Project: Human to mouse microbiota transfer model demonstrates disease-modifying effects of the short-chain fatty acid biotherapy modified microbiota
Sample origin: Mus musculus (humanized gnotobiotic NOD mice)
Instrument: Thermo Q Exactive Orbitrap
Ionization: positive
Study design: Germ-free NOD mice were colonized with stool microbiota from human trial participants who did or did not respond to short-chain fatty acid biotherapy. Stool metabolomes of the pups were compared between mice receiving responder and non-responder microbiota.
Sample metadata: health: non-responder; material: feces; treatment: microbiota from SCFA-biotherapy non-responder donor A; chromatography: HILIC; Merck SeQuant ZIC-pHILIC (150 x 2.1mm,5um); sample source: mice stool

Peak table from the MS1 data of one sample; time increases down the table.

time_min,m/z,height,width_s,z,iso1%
9.14,203.1030,2.3e6,38,-,-
9.14,349.1603,2.1e6,30,-,-
9.14,180.1189,1.7e6,15,-,-
9.14,397.1622,1.5e6,52,-,-
9.14,232.0878,1.5e6,21,-,-
9.14,304.1029,1.2e6,82,-,-
9.14,307.1024,1.2e6,33,-,-
9.14,263.1026,1.1e6,39,-,-
9.14,199.0608,1.1e6,31,-,-
9.14,362.1237,1.0e6,21,-,-
9.14,293.1863,1.0e6,15,-,-
9.16,215.0920,3.0e6,69,-,-
9.16,239.1394,2.8e6,21,-,-
9.16,208.0834,2.0e6,25,-,-
9.16,382.1492,1.8e6,17,-,-
9.16,297.1810,1.7e6,18,-,-
9.16,264.1225,1.6e6,20,-,-
9.16,317.1706,1.3e6,20,-,-
9.16,322.1130,1.1e6,59,-,-
9.16,307.1279,1.1e6,45,-,-
9.17,316.1384,3.7e6,55,-,-
9.17,359.1986,2.0e6,9,-,-
9.17,186.1243,2.0e6,25,-,-
9.17,159.0769,1.9e6,11,-,-
9.17,298.1478,1.7e6,29,-,-
9.17,336.1922,1.7e6,27,-,-
9.17,368.2181,1.2e6,14,-,-
9.17,320.1973,1.2e6,19,-,-
9.17,176.1287,1.0e6,27,-,-
9.19,400.1597,2.2e6,66,-,-
9.19,210.1236,1.3e6,16,-,-
9.20,286.1076,4.4e6,16,-,-
9.20,282.1199,4.0e6,29,-,-
9.20,351.1550,2.2e6,49,-,-
9.20,369.1654,2.1e6,81,-,-
9.20,253.1551,1.7e6,17,-,-
9.20,180.1238,1.1e6,5,-,-
9.20,371.1817,1.0e6,15,-,-
9.22,254.1391,4.9e6,48,-,-
9.22,349.1399,2.7e6,28,-,-
